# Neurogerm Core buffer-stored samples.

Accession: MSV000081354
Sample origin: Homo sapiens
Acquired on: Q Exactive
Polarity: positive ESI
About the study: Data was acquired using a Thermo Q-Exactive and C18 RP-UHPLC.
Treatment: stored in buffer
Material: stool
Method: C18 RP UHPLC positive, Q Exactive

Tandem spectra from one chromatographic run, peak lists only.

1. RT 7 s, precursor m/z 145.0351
M/Z | I(rel)
----- | -----
122.0192 | 68.9
121.9662 | 5.5
120.9808 | 13.9
102.9702 | 26.2
97.0076 | 4.5
84.9597 | 100.0

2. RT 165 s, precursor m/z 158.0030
M/Z | I(rel)
----- | -----
153.9561 | 9.1
146.9614 | 16.1
135.9453 | 9.8
128.9507 | 21.9
125.9610 | 6.3
125.0026 | 100.0
106.9920 | 37.6
97.0076 | 40.3
78.9971 | 5.1
55.9349 | 19.2

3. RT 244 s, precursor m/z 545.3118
M/Z | I(rel)
----- | -----
545.3119 | 42.5
422.2400 | 14.1
421.2357 | 100.0
420.2281 | 27.5
406.2126 | 17.8
405.2048 | 4.5
298.1658 | 16.3
297.1591 | 46.0
271.1440 | 41.2

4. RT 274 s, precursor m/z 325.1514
M/Z | I(rel)
----- | -----
325.1523 | 100.0
324.1866 | 0.7
324.1564 | 14.3

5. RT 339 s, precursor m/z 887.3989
M/Z | I(rel)
----- | -----
599.2693 | 12.7
312.1291 | 7.2
311.1258 | 100.0
187.9310 | 15.6
142.9386 | 34.8

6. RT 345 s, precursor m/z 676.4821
M/Z | I(rel)
----- | -----
375.2896 | 6.0
358.2823 | 13.6
357.2789 | 100.0
339.2672 | 10.3
221.1540 | 4.6
215.1792 | 6.3
149.1320 | 4.2

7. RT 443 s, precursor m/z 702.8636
M/Z | I(rel)
----- | -----
362.9258 | 13.2
226.9515 | 100.0
158.9640 | 73.4
90.9766 | 62.1

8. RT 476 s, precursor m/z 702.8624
M/Z | I(rel)
----- | -----
362.9257 | 10.2
226.9516 | 100.0
158.9641 | 60.9
90.9766 | 58.3

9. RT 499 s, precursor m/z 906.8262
M/Z | I(rel)
----- | -----
430.9146 | 15.4
362.9261 | 18.5
226.9513 | 100.0
158.9640 | 47.5
90.9765 | 42.5

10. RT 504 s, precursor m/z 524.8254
M/Z | I(rel)
----- | -----
320.8631 | 50.2
252.8760 | 75.9
184.8888 | 100.0
90.9765 | 6.6

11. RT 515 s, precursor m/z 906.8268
M/Z | I(rel)
----- | -----
430.9128 | 12.0
362.9255 | 12.0
226.9517 | 100.0
158.9641 | 59.1
90.9766 | 42.5

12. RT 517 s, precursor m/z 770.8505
M/Z | I(rel)
----- | -----
430.9125 | 6.8
362.9275 | 19.6
226.9515 | 100.0
158.9642 | 55.4
90.9766 | 44.9

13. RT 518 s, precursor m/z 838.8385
M/Z | I(rel)
----- | -----
430.9146 | 9.6
362.9267 | 15.9
226.9514 | 100.0
158.9640 | 55.1
90.9766 | 38.5

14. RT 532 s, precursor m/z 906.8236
M/Z | I(rel)
----- | -----
430.9142 | 12.5
362.9272 | 18.7
226.9516 | 100.0
158.9642 | 54.0
90.9766 | 35.9

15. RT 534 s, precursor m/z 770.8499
M/Z | I(rel)
----- | -----
430.9130 | 5.9
362.9276 | 15.1
294.9383 | 4.2
226.9516 | 100.0
158.9642 | 56.3
90.9766 | 51.8

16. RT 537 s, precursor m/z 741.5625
M/Z | I(rel)
----- | -----
542.3681 | 8.2
298.2368 | 24.1
265.9625 | 20.6
255.2144 | 7.8
254.2112 | 100.0
226.9519 | 14.2
158.9639 | 6.4
129.9874 | 14.2
90.9765 | 11.5

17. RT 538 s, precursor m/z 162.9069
M/Z | I(rel)
----- | -----
139.9881 | 100.0
137.0854 | 8.4
115.1234 | 8.7
105.0334 | 18.2

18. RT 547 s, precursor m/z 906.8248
M/Z | I(rel)
----- | -----
362.9265 | 18.3
226.9515 | 100.0
158.9641 | 60.0
90.9766 | 42.3

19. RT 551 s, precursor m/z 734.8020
M/Z | I(rel)
----- | -----
543.0751 | 4.5
362.9264 | 8.2
294.9393 | 4.2
226.9514 | 100.0
158.9639 | 63.4
90.9766 | 50.9

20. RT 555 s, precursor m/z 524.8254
M/Z | I(rel)
----- | -----
434.4827 | 4.1
368.3755 | 4.2
320.8637 | 40.0
252.8765 | 81.2
184.8889 | 100.0

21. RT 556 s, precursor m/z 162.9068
M/Z | I(rel)
----- | -----
139.9881 | 100.0
131.9125 | 6.4
122.0712 | 7.5
50.9017 | 5.2

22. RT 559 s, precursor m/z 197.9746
M/Z | I(rel)
----- | -----
180.1387 | 4.0
129.9876 | 75.4
90.9766 | 6.5
62.9821 | 100.0

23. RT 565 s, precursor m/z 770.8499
M/Z | I(rel)
----- | -----
362.9265 | 13.4
226.9516 | 100.0
158.9641 | 62.1
90.9766 | 45.8

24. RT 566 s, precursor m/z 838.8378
M/Z | I(rel)
----- | -----
430.9174 | 12.9
362.9247 | 16.6
226.9515 | 100.0
158.9641 | 50.2
90.9765 | 39.0

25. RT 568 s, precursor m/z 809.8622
M/Z | I(rel)
----- | -----
804.6395 | 9.1
789.5472 | 12.7
540.6472 | 9.2
265.9622 | 100.0
226.9513 | 64.1
197.9747 | 9.3
158.9642 | 46.5
129.9878 | 60.1
90.9769 | 38.5
60.0560 | 29.4

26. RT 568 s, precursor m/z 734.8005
M/Z | I(rel)
----- | -----
362.9245 | 5.9
226.9515 | 100.0
158.9645 | 54.8
90.9767 | 47.9
